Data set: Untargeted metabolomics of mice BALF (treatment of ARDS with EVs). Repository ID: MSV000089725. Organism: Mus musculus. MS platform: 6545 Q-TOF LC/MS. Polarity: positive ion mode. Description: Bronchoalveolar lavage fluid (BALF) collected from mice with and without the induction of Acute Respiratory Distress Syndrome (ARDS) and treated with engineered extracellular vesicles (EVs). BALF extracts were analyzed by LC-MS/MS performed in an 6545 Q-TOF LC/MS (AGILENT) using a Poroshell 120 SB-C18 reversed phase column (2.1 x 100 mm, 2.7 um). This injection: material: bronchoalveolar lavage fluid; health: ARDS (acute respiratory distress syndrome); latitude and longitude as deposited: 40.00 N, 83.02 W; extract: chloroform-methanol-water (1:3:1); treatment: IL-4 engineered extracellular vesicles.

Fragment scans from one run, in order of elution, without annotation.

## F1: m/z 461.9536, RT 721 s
strong (>30%): 461.953
weak (<5%): 89.059 133.086 155.098 177.114 199.127 221.141 243.154 265.167 287.179 288.182 309.192 309.692 331.206

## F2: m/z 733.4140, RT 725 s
strong (>30%): 733.409
weak (<5%): 89.060 133.086 177.115 267.133 459.273 613.327 628.381 703.408 703.911 723.457 725.411 725.932 729.408 730.741 731.088

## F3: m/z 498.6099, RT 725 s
strong (>30%): 90.062 133.081 166.091 210.112 220.112 221.107 257.139 264.140 342.160 409.946 465.688 489.281 491.943
medium (5-30%): 355.856

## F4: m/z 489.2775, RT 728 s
strong (>30%): 489.277
weak (<5%): 89.060 130.861 133.086 177.112 265.170 419.906 460.258 483.947

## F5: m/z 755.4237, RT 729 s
strong (>30%): 755.423
weak (<5%): 89.059 133.083 188.099 219.121 240.117 517.106 585.559 701.260 713.915 725.430 725.943 727.445 729.124 730.605 733.724 735.466 736.062 747.937 751.646

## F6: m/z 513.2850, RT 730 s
strong (>30%): 513.285
weak (<5%): 89.058 133.086 301.154 506.948 511.612

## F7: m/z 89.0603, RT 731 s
strong (>30%): 88.953
medium (5-30%): 88.974
weak (<5%): 88.992

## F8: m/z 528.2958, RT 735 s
strong (>30%): 528.299
weak (<5%): 89.061 124.081 243.154 254.140 476.051 509.972 513.266 513.627 522.290

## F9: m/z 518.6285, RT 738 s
strong (>30%): 518.626
weak (<5%): 89.060 155.103 174.075 188.105 219.112 248.796 254.140 262.128 351.190 425.483 426.904 483.953 504.287

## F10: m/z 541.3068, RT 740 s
strong (>30%): 541.313
medium (5-30%): 520.987 535.317
weak (<5%): 60.078 80.056 111.081 133.085 158.927 177.113 188.099 199.131 218.101 221.137 265.168 276.159 287.178 310.195 314.819 353.225 471.786 485.297 493.817 520.645 521.293 521.327 534.647 535.658 535.974

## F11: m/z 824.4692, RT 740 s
strong (>30%): 824.469
weak (<5%): 822.469

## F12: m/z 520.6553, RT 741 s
strong (>30%): 520.653
weak (<5%): 89.060 124.078 133.085 155.100 177.112 199.127 221.140 243.152 265.167 279.841 287.681 309.184 441.776

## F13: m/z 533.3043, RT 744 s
strong (>30%): 533.303
weak (<5%): 175.083 188.110 243.158 310.739 328.164 345.863 497.948 518.979 526.317

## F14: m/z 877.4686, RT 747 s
strong (>30%): 877.470
medium (5-30%): 854.463 854.964
weak (<5%): 107.085 212.097 629.256 790.911 830.679 839.278 845.989 846.968 849.041 854.539 855.461 857.387 867.488 867.985 875.472 875.530 875.674

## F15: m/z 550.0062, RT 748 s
strong (>30%): 550.004
weak (<5%): 89.061 133.085 155.097 177.112 199.126 221.139 243.153 265.170 287.177 309.190 331.708 353.222 397.244 441.270

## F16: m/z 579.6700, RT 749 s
strong (>30%): 579.670
weak (<5%): 89.061 133.086 177.115 178.111 188.104 221.112 232.126 279.826 298.171 309.176 320.178 323.847 349.184 408.798 470.936

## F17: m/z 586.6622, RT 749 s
strong (>30%): 586.663
weak (<5%): 298.173 409.235 484.956 539.614 556.422 569.626 579.307 579.651 579.982

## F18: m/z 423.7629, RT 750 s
strong (>30%): 423.762
medium (5-30%): 177.112 221.140
weak (<5%): 87.045 89.061 133.086 155.099 168.107 199.125 199.814 243.151 250.822 265.164 266.167 280.180 287.176 309.193 323.870 339.729 371.227 401.749

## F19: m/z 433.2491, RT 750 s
strong (>30%): 433.249
weak (<5%): 133.087 155.096 174.072 177.113 199.122 243.155 263.138 272.832 277.819 287.179 307.162 311.209 329.828 330.193 331.206 351.188 402.679 418.248 429.262 429.505 429.755

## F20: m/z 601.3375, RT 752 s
strong (>30%): 601.337
weak (<5%): 89.060 221.785 232.129 586.661 594.003

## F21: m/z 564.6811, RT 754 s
strong (>30%): 564.680
weak (<5%): 89.062 133.087 146.096 177.114 199.125 221.138 243.150 244.157 265.166 279.844 287.179 287.685 309.194 352.208 369.854 485.298 551.839

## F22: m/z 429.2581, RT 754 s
strong (>30%): 429.258
medium (5-30%): 243.147 287.164 424.258
weak (<5%): 80.055 89.059 124.072 133.084 139.074 177.110 199.125 221.140 254.145 257.819 301.840 302.169 309.192 314.679 320.183 331.194 345.871 381.225 416.240 418.762 424.006 424.501

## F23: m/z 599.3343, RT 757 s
strong (>30%): 599.332
weak (<5%): 89.059 124.078 133.086 177.117 221.137 287.175 383.746 461.956 486.590 515.267 515.829 534.625 579.694 580.015 587.216 593.021

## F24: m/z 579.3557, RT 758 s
strong (>30%): 579.356
weak (<5%): 89.060 133.087 177.111 199.124 221.141 243.152 265.167 278.176 287.172 309.194 353.218 375.229 419.258 441.268 529.328 529.818 549.998

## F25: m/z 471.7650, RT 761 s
strong (>30%): 471.765
medium (5-30%): 467.786
weak (<5%): 89.063 117.090 133.087 177.114 181.089 188.100 192.093 203.125 243.157 272.153 275.143 287.182 335.178 335.977 379.819 397.251 443.106 444.524 454.394 457.033 457.267 460.748 463.486 469.749

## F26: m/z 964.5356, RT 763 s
strong (>30%): 964.537
weak (<5%): 878.148 896.356 907.528 911.506 924.580 932.541 934.552 938.781 942.502 950.454 954.512 958.544 961.014 961.269

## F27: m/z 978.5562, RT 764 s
strong (>30%): 978.561
weak (<5%): 745.749 869.963 913.629 947.106 960.611 968.541 975.857 976.078 976.442 976.550 976.796

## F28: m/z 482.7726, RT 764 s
strong (>30%): 482.771
medium (5-30%): 478.793 479.039
weak (<5%): 89.058 102.069 195.120 210.116 221.141 232.132 257.810 265.161 274.183 278.044 309.181 310.209 360.439 382.884 423.731 428.237 457.192 468.290 470.947 477.801 479.491

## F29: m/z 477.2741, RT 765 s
strong (>30%): 477.274
medium (5-30%): 473.540
weak (<5%): 73.065 80.055 117.094 133.085 134.087 152.060 168.108 221.141 243.152 265.164 278.154 293.156 351.197 375.230 428.740 458.107 466.505 466.778 468.035 471.909 472.295 472.505 472.543 473.285 473.503 473.768

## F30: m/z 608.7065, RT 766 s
strong (>30%): 608.706
medium (5-30%): 221.138
weak (<5%): 131.074 133.086 146.095 161.117 177.111 199.126 243.148 265.165 287.172 309.190 332.219 353.214 375.228 375.734 419.257 419.761 441.265 456.280 499.974 503.298 529.326 559.000 564.681 587.903 595.861 602.001

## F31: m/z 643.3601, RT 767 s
strong (>30%): 643.362
weak (<5%): 73.025 177.115 210.119 221.138 235.792 243.153 254.150 272.823 556.251 615.754 623.384 624.055 628.832 633.540 638.037 639.479 641.612

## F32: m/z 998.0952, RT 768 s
strong (>30%): 998.097
weak (<5%): 144.077 968.078 968.569 992.180 995.345 996.098

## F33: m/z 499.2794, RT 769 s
strong (>30%): 499.282
weak (<5%): 89.060 133.084 144.079 192.097 221.136 243.158 263.135 265.163 283.171 287.206 287.682 351.191 365.863 460.369 481.524 484.283 488.265 488.750 493.759 494.293 494.539 494.812 495.305 495.538 495.796 496.031 496.084

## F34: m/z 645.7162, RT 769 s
strong (>30%): 645.716
weak (<5%): 68.946 89.059 111.075 177.114 254.149 287.171 301.845 309.690 317.189 342.694 433.355 474.767 481.331 551.649 576.316 638.342 644.094

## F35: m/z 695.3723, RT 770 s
strong (>30%): 680.036 680.370 680.703
medium (5-30%): 83.049 233.070 277.094 665.363 665.690
weak (<5%): 81.033 81.069 89.061 125.061 272.174 303.114 644.675 671.001 679.976

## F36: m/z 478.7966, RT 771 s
strong (>30%): 478.796
medium (5-30%): 133.086 265.164
weak (<5%): 73.067 155.096 175.096 177.112 221.141 243.153 279.843 280.180 287.180 294.847 295.180 309.186 310.195 323.868 324.203 331.709 338.887 375.733 396.148 411.915 412.256 415.252 442.274 450.361 457.041

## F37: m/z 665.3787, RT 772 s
strong (>30%): 665.381
weak (<5%): 178.116 276.174 278.150 469.273 473.910 527.292 550.341 563.328 566.476 594.005 622.498 628.821 630.714 636.380 639.407 644.019 645.389 645.715 650.684 660.366 663.692 663.788

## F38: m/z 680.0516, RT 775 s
strong (>30%): 680.052
medium (5-30%): 133.088
weak (<5%): 117.091 177.114 219.121 221.139 319.159 415.252 574.819 578.301 586.011 611.402 653.554 658.364 660.059 660.390 665.695 670.418 671.952 672.066 672.632 673.026 673.256 673.379 674.595 675.660 675.858 678.254

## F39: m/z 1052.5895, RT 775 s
strong (>30%): 1052.587
weak (<5%): 938.972 1020.800 1039.478 1045.457 1049.352 1050.988 1051.056

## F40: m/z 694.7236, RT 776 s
strong (>30%): 694.721
medium (5-30%): 690.691 692.525 693.081
weak (<5%): 84.080 89.057 133.082 166.089 221.138 345.873 422.261 456.338 477.870 547.709 562.237 609.319 659.301 673.020 673.698 674.384 675.396 680.006 685.465 688.640 690.474 691.414 692.053 692.208

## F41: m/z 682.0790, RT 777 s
strong (>30%): 682.081
weak (<5%): 89.061 124.080 133.086 144.077 177.109 178.114 188.102 199.123 221.138 265.163 324.180 441.268 463.280 485.302 593.855 639.383 653.388 661.389 667.904 669.258 672.961 674.586 676.244 676.748 679.534 679.595 680.402

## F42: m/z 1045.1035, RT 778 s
strong (>30%): 1045.105
weak (<5%): 918.259 1039.931

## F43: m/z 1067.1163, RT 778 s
strong (>30%): 1066.615 1067.115
weak (<5%): 1066.483 1067.336 1067.380 1067.425 1067.495

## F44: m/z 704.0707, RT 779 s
strong (>30%): 704.069
weak (<5%): 89.059 166.091 235.791 309.189 639.381 650.369 663.288 699.320 701.536 702.506

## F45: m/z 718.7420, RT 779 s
strong (>30%): 718.743
weak (<5%): 177.106 675.714 697.393

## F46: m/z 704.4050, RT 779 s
strong (>30%): 704.403
weak (<5%): 89.061 232.133 243.154 496.276 551.312 566.005 679.421 694.042 698.083 699.682 701.730

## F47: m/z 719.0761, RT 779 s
strong (>30%): 719.078
weak (<5%): 276.160 360.875 536.574 553.551 621.852 650.041 695.766 704.421 715.647 715.908

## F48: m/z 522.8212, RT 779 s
strong (>30%): 522.819
weak (<5%): 73.030 133.085 177.112 193.085 221.137 232.134 243.151 256.164 265.167 279.841 309.192 316.855 323.871 324.198 331.210 353.214 375.230 383.230 397.250 426.941 500.303 503.307

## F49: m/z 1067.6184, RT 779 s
strong (>30%): 1067.115 1067.619
weak (<5%): 1066.295 1066.518 1066.603 1067.354 1067.461 1067.881 1068.013

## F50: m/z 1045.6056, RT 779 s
strong (>30%): 1045.605
weak (<5%): 1039.880

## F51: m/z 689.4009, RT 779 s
strong (>30%): 689.400
weak (<5%): 67.016 89.060 177.111 188.102 219.119 222.239 276.155 344.207 471.290 474.772 500.541 513.661 550.331 646.884 655.788 659.413 684.125 684.208 686.398 686.501 686.568 686.769 686.854 687.619 687.716 687.793
